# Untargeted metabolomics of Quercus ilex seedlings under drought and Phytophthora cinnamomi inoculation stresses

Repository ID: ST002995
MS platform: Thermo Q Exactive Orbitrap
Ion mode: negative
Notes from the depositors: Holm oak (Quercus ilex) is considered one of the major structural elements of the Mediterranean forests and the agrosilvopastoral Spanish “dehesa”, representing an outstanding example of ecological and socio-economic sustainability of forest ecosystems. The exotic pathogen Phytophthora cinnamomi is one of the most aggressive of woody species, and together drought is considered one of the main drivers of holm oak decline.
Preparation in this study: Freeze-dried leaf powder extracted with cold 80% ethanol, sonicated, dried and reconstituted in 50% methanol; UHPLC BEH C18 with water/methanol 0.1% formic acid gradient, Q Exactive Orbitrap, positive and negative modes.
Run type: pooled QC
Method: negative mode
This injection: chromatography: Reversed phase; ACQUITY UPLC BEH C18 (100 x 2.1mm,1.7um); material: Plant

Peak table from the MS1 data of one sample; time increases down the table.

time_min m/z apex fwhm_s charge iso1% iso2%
7.53 569.2240 4.8e5 3 - - -
7.54 531.2435 8.6e5 6 - - -
7.54 627.2634 7.5e5 4 1 24 32
7.54 379.2697 6.7e5 4 - - -
7.56 577.2860 5.1e6 6 1 31 6
7.56 645.2736 1.1e6 6 1 35 -
7.56 463.2550 8.1e5 7 1 23 -
7.56 573.1947 6.8e5 5 - - -
7.56 515.2102 5.8e5 3 - - -
7.57 589.2106 2.9e6 5 1 28 6
7.57 539.2493 1.6e6 6 1 29 -
7.57 611.3066 1.5e6 4 1 36 -
7.57 459.2234 1.3e6 5 1 25 -
7.57 547.2389 1.1e6 5 1 25 -
7.57 795.2861 1.0e6 6 1 37 -
7.57 569.2597 9.9e5 5 1 35 -
7.57 527.2109 5.6e5 5 - - -
7.57 539.2705 4.9e5 5 - - -
7.58 505.2288 5.1e6 5 1 26 -
7.58 749.1328 1.9e6 4 1 36 9
7.58 755.1608 1.1e6 3 1 45 19
7.58 573.2158 8.7e5 5 - - -
7.58 703.1274 6.8e5 3 1 46 -
7.58 112.8191 6.6e5 9 - - -
7.58 483.2230 6.0e5 10 1 38 -
7.58 499.2547 5.2e5 5 - - -
7.60 613.1918 3.7e6 5 1 32 9
7.60 225.1130 2.2e6 5 1 11 -
7.60 501.1611 7.7e5 3 - - -
7.60 315.1811 7.3e5 3 - - -
7.61 495.2345 1.2e6 5 1 14 -
7.61 667.2214 1.1e6 4 1 30 -
7.61 570.3572 1.0e6 5 1 26 -
7.61 479.2129 1.0e6 4 - - -
7.61 513.2312 1.0e6 7 1 35 -
7.61 529.2267 6.4e5 4 1 30 -
7.61 643.2760 5.5e5 3 - - -
7.61 113.1530 5.2e5 8 - - -
7.61 523.3475 4.8e5 6 - - -
7.62 675.2283 9.6e5 4 1 41 -
7.62 527.2488 8.5e5 5 1 25 -
7.62 248.9466 6.0e5 9 - - -
7.64 267.1235 4.1e6 4 1 16 -
7.64 112.9812 2.6e6 7 - - -
7.64 685.3800 9.2e5 4 1 45 -
7.64 643.2021 7.3e5 4 1 41 -
7.64 618.3205 6.1e5 8 - - -
7.64 405.2126 5.3e5 3 - - -
7.64 289.1055 5.2e5 4 - - -
7.65 469.2285 1.4e6 4 1 23 -
7.65 461.2028 1.4e6 5 1 27 -
7.65 446.2473 8.0e5 10 - - -
7.65 343.0455 6.0e5 3 - - -
7.65 359.1708 4.8e5 9 - - -
7.66 507.2439 4.5e6 7 1 26 -
7.66 115.9205 3.3e6 44 - - -
7.66 78.9589 2.0e6 19 - - -
7.66 567.2079 9.1e5 4 1 31 -
7.66 575.2312 6.6e5 7 - - -
7.68 443.1531 5.1e6 3 1 18 -
7.68 577.2108 1.8e6 6 - - -
7.68 509.1659 1.2e6 3 - - -
7.68 575.2493 1.1e6 4 1 31 -
7.68 537.2171 9.3e5 6 1 29 -
7.68 711.3954 8.3e5 4 - - -
7.68 521.1292 7.3e5 3 - - -
7.68 597.2543 7.1e5 4 1 30 -
7.68 605.2598 5.2e5 3 - - -
7.68 561.1948 5.1e5 5 - - -
7.68 365.1367 5.0e5 3 - - -
7.69 637.2108 1.8e6 4 1 28 -
7.71 443.2283 1.4e6 6 1 24 -
7.71 563.2349 1.2e6 3 1 28 -
7.72 461.2390 1.7e6 6 - - -
7.72 549.2547 1.3e6 12 1 31 62
7.72 613.1910 1.1e6 4 - - -
7.72 301.1653 9.6e5 3 - - -
7.72 280.8980 7.9e5 94 - - -
7.72 529.2267 6.5e5 5 - - -
7.72 645.2735 6.1e5 5 1 36 -
7.72 521.9129 4.8e5 70 - - -
7.73 483.1864 4.8e6 4 1 25 8
7.73 112.9815 2.8e6 17 - - -
7.73 209.0816 1.9e6 4 - - -
7.73 553.2861 8.5e5 5 - - -
7.73 248.9467 6.1e5 21 - - -
7.73 635.3259 5.9e5 5 1 30 -
7.73 323.0745 5.8e5 4 - - -
7.73 521.3318 5.4e5 4 - - -
7.75 523.2387 1.9e6 4 1 22 -
7.75 755.1609 7.7e5 6 1 49 -
7.75 561.2914 5.6e5 9 1 43 -
7.75 555.2071 5.0e5 3 - - -
7.76 495.1870 3.7e6 4 1 26 -
7.76 473.2728 3.3e6 5 1 27 -
7.76 315.1811 1.5e6 4 - - -
7.76 383.1683 1.1e6 4 1 18 -
7.76 537.2908 7.1e5 4 1 35 -
7.76 503.2496 6.9e5 6 - - -
7.76 113.1531 6.2e5 6 - - -
